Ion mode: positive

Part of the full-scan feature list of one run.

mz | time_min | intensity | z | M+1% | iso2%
101.504 | 0.12 | 8.1e0 | - | - | -
411.747 | 0.12 | 4.1e0 | - | - | -
138.974 | 0.14 | 2.0e1 | - | - | -
384.847 | 0.14 | 7.1e0 | - | - | -
158.004 | 0.14 | 6.1e0 | - | - | -
144.991 | 0.14 | 6.1e0 | - | - | -
442.761 | 0.14 | 5.1e0 | - | - | -
149.952 | 0.17 | 9.1e0 | - | - | -
178.991 | 0.17 | 9.1e0 | - | - | -
128.956 | 0.22 | 1.6e1 | - | - | -
146.994 | 0.24 | 5.1e0 | - | - | -
281.060 | 0.26 | 1.6e1 | - | - | -
119.975 | 0.26 | 7.1e0 | - | - | -
252.862 | 0.29 | 5.6e0 | - | - | -
183.962 | 0.29 | 5.1e0 | - | - | -
100.961 | 0.32 | 1.6e1 | - | - | -
267.902 | 0.32 | 1.0e1 | - | - | -
113.937 | 0.32 | 9.1e0 | - | - | -
296.859 | 0.32 | 7.9e0 | - | - | -
332.851 | 0.32 | 7.1e0 | - | - | -
155.967 | 0.36 | 1.1e1 | - | - | -
153.960 | 0.36 | 1.0e1 | - | - | -
313.908 | 0.36 | 5.1e0 | - | - | -
260.882 | 0.37 | 7.1e0 | - | - | -
128.952 | 0.39 | 2.0e1 | - | - | -
138.975 | 0.41 | 1.9e1 | - | - | -
185.990 | 0.41 | 1.5e1 | - | - | -
110.975 | 0.43 | 1.0e1 | - | - | -
128.032 | 0.43 | 8.1e0 | - | - | -
149.956 | 0.43 | 6.8e0 | - | - | -
221.085 | 0.44 | 1.1e1 | - | - | -
161.968 | 0.46 | 1.4e1 | - | - | -
144.963 | 0.48 | 2.0e1 | - | - | -
276.861 | 0.49 | 3.0e0 | - | - | -
299.081 | 0.51 | 9.1e0 | - | - | -
384.841 | 0.51 | 6.1e0 | - | - | -
113.966 | 0.53 | 1.7e1 | - | - | -
300.864 | 0.54 | 1.4e1 | - | - | -
116.954 | 0.54 | 9.7e0 | - | - | -
403.749 | 0.54 | 5.1e0 | - | - | -
133.977 | 0.56 | 8.1e0 | - | - | -
146.958 | 0.58 | 1.3e1 | - | - | -
291.889 | 0.58 | 1.3e1 | - | - | -
112.955 | 0.58 | 1.0e1 | - | - | -
288.827 | 0.58 | 1.0e1 | - | - | -
128.032 | 0.58 | 8.1e0 | - | - | -
130.969 | 0.60 | 1.6e1 | - | - | -
113.939 | 0.60 | 1.3e1 | - | - | -
108.963 | 0.61 | 1.0e1 | - | - | -
161.970 | 0.63 | 1.1e1 | - | - | -
101.010 | 0.63 | 9.1e0 | - | - | -
185.032 | 0.97 | 1.9e1 | - | - | -
752.910 | 0.99 | 1.1e1 | - | - | -
478.012 | 1.04 | 1.5e1 | - | - | -
499.000 | 1.05 | 1.6e1 | - | - | -
127.038 | 1.05 | 1.1e1 | - | - | -
411.002 | 1.07 | 1.2e1 | - | - | -
299.074 | 1.07 | 7.1e0 | - | - | -
245.969 | 1.07 | 6.8e0 | - | - | -
134.042 | 1.07 | 6.5e0 | - | - | -
128.033 | 1.09 | 8.1e0 | - | - | -
189.039 | 1.11 | 1.9e1 | - | - | -
263.090 | 1.11 | 1.1e1 | - | - | -
396.984 | 1.11 | 1.1e1 | - | - | -
113.965 | 1.11 | 9.1e0 | - | - | -
221.079 | 1.11 | 7.1e0 | - | - | -
495.967 | 1.12 | 2.0e1 | - | - | -
160.947 | 1.12 | 1.6e1 | - | - | -
128.952 | 1.12 | 1.3e1 | - | - | -
278.029 | 1.12 | 1.1e1 | - | - | -
264.022 | 1.14 | 1.9e1 | - | - | -
303.998 | 1.14 | 1.0e1 | - | - | -
223.059 | 1.14 | 9.1e0 | - | - | -
172.976 | 1.16 | 1.7e1 | - | - | -
100.509 | 1.16 | 1.4e1 | - | - | -
125.966 | 1.16 | 7.5e0 | - | - | -
343.976 | 1.17 | 1.4e1 | - | - | -
176.115 | 1.17 | 1.0e1 | - | - | -
182.958 | 1.17 | 8.1e0 | - | - | -
243.976 | 1.19 | 2.0e1 | - | - | -
146.960 | 1.19 | 8.1e0 | - | - | -
452.997 | 1.19 | 6.1e0 | - | - | -
244.084 | 1.21 | 6.1e0 | - | - | -
326.995 | 1.22 | 1.4e1 | - | - | -
244.994 | 1.22 | 7.8e0 | - | - | -
128.950 | 1.24 | 1.2e1 | - | - | -
360.946 | 1.24 | 1.0e1 | - | - | -
110.008 | 1.24 | 9.1e0 | - | - | -
203.976 | 1.24 | 9.1e0 | - | - | -
160.952 | 1.26 | 1.5e1 | - | - | -
116.953 | 1.28 | 6.1e0 | - | - | -
106.049 | 1.28 | 6.1e0 | - | - | -
513.960 | 1.31 | 1.3e1 | - | - | -
143.030 | 1.31 | 1.0e1 | - | - | -
224.072 | 1.31 | 8.1e0 | - | - | -
130.094 | 1.33 | 1.6e1 | - | - | -
133.060 | 1.33 | 1.3e1 | - | - | -
176.120 | 1.33 | 1.2e1 | - | - | -
451.045 | 1.34 | 1.5e1 | - | - | -
104.107 | 1.34 | 1.2e1 | - | - | -
137.963 | 1.34 | 1.0e1 | - | - | -
103.960 | 1.34 | 8.1e0 | - | - | -
114.957 | 1.36 | 1.7e1 | - | - | -
125.963 | 1.36 | 1.5e1 | - | - | -
154.966 | 1.38 | 1.9e1 | - | - | -
142.993 | 1.39 | 2.1e1 | - | - | -
127.966 | 1.39 | 5.1e0 | - | - | -
243.977 | 1.41 | 6.1e0 | - | - | -
200.970 | 1.43 | 1.9e1 | - | - | -
144.963 | 1.43 | 1.0e1 | - | - | -
289.979 | 1.45 | 2.0e1 | - | - | -
155.975 | 1.45 | 1.5e1 | - | - | -
162.021 | 1.45 | 9.1e0 | - | - | -
140.956 | 1.46 | 1.8e1 | - | - | -
251.071 | 1.46 | 1.5e1 | - | - | -
147.951 | 1.46 | 1.4e1 | - | - | -
221.079 | 1.46 | 1.4e1 | - | - | -
161.966 | 1.46 | 1.0e1 | - | - | -
330.115 | 1.48 | 1.6e1 | - | - | -
172.977 | 1.48 | 1.5e1 | - | - | -
144.969 | 1.50 | 1.2e1 | - | - | -
108.961 | 1.50 | 6.1e0 | - | - | -
490.972 | 1.51 | 1.3e1 | - | - | -
117.956 | 1.53 | 1.5e1 | - | - | -
416.011 | 1.56 | 2.1e1 | - | - | -
294.995 | 1.56 | 1.2e1 | - | - | -
515.958 | 1.56 | 1.2e1 | - | - | -
276.001 | 1.58 | 1.9e1 | - | - | -
453.014 | 1.58 | 1.3e1 | - | - | -
824.889 | 1.58 | 1.0e1 | - | - | -
132.051 | 1.60 | 1.6e1 | - | - | -
613.178 | 1.62 | 1.3e1 | - | - | -
114.038 | 1.62 | 1.3e1 | - | - | -
127.038 | 1.62 | 1.2e1 | - | - | -
137.963 | 1.62 | 1.1e1 | - | - | -
832.863 | 1.63 | 7.1e0 | - | - | -
393.007 | 1.65 | 6.1e0 | - | - | -
182.961 | 1.67 | 2.0e1 | - | - | -
277.037 | 1.68 | 2.0e1 | - | - | -
185.979 | 1.68 | 1.9e1 | - | - | -
223.069 | 1.70 | 1.3e1 | - | - | -
391.283 | 1.72 | 9.1e0 | - | - | -
108.966 | 1.72 | 8.1e0 | - | - | -
138.977 | 1.73 | 1.9e1 | - | - | -
179.068 | 1.73 | 9.3e0 | - | - | -
117.930 | 1.73 | 4.5e0 | - | - | -
491.983 | 1.75 | 1.0e1 | - | - | -
221.083 | 1.75 | 1.0e1 | - | - | -
298.086 | 1.77 | 1.0e1 | - | - | -
382.852 | 1.79 | 6.1e0 | - | - | -
100.962 | 1.80 | 1.7e1 | - | - | -
277.026 | 1.80 | 1.7e1 | - | - | -
281.049 | 1.80 | 1.6e1 | - | - | -
125.968 | 1.80 | 1.6e1 | - | - | -
236.940 | 1.80 | 1.0e1 | - | - | -
195.932 | 1.82 | 1.7e1 | - | - | -
108.960 | 1.82 | 9.1e0 | - | - | -
185.984 | 1.84 | 1.4e1 | - | - | -
188.981 | 1.84 | 1.1e1 | - | - | -
146.959 | 1.84 | 1.0e1 | - | - | -
189.041 | 1.84 | 6.1e0 | - | - | -
384.837 | 1.85 | 1.1e1 | - | - | -
361.000 | 1.85 | 1.0e1 | - | - | -
101.507 | 1.85 | 1.0e1 | - | - | -
158.006 | 1.85 | 8.1e0 | - | - | -
211.428 | 1.85 | 4.1e0 | - | - | -
147.955 | 1.87 | 1.5e1 | - | - | -
159.964 | 1.87 | 6.1e0 | - | - | -
241.153 | 1.89 | 2.0e1 | - | - | -
335.036 | 1.89 | 1.7e1 | - | - | -
126.969 | 1.89 | 8.1e0 | - | - | -
227.143 | 1.89 | 7.7e0 | - | - | -
118.965 | 1.89 | 6.1e0 | - | - | -
182.965 | 1.90 | 1.9e1 | - | - | -
155.974 | 1.92 | 1.1e1 | - | - | -
128.952 | 1.94 | 1.6e1 | - | - | -
103.964 | 1.94 | 9.1e0 | - | - | -
130.052 | 1.97 | 1.5e1 | - | - | -
223.985 | 1.97 | 9.9e0 | - | - | -
124.960 | 1.97 | 8.0e0 | - | - | -
358.102 | 1.97 | 6.1e0 | - | - | -
127.040 | 1.99 | 1.2e1 | - | - | -
391.286 | 2.01 | 8.1e0 | - | - | -
493.961 | 2.04 | 7.1e0 | - | - | -
188.973 | 2.06 | 6.1e0 | - | - | -
130.966 | 2.13 | 1.4e1 | - | - | -
128.951 | 2.13 | 1.4e1 | - | - | -
201.971 | 2.13 | 9.1e0 | - | - | -
513.084 | 2.13 | 4.1e0 | - | - | -
147.953 | 2.14 | 1.7e1 | - | - | -
125.965 | 2.14 | 1.7e1 | - | - | -
153.127 | 2.14 | 9.1e0 | - | - | -
146.064 | 2.14 | 5.1e0 | - | - | -
195.986 | 2.16 | 3.0e0 | - | - | -
518.754 | 2.18 | 4.1e0 | - | - | -
308.078 | 2.19 | 1.8e1 | - | - | -
118.961 | 2.19 | 6.1e0 | - | - | -
298.855 | 2.21 | 7.1e0 | - | - | -
241.148 | 2.21 | 7.1e0 | - | - | -
176.967 | 2.23 | 1.6e1 | - | - | -
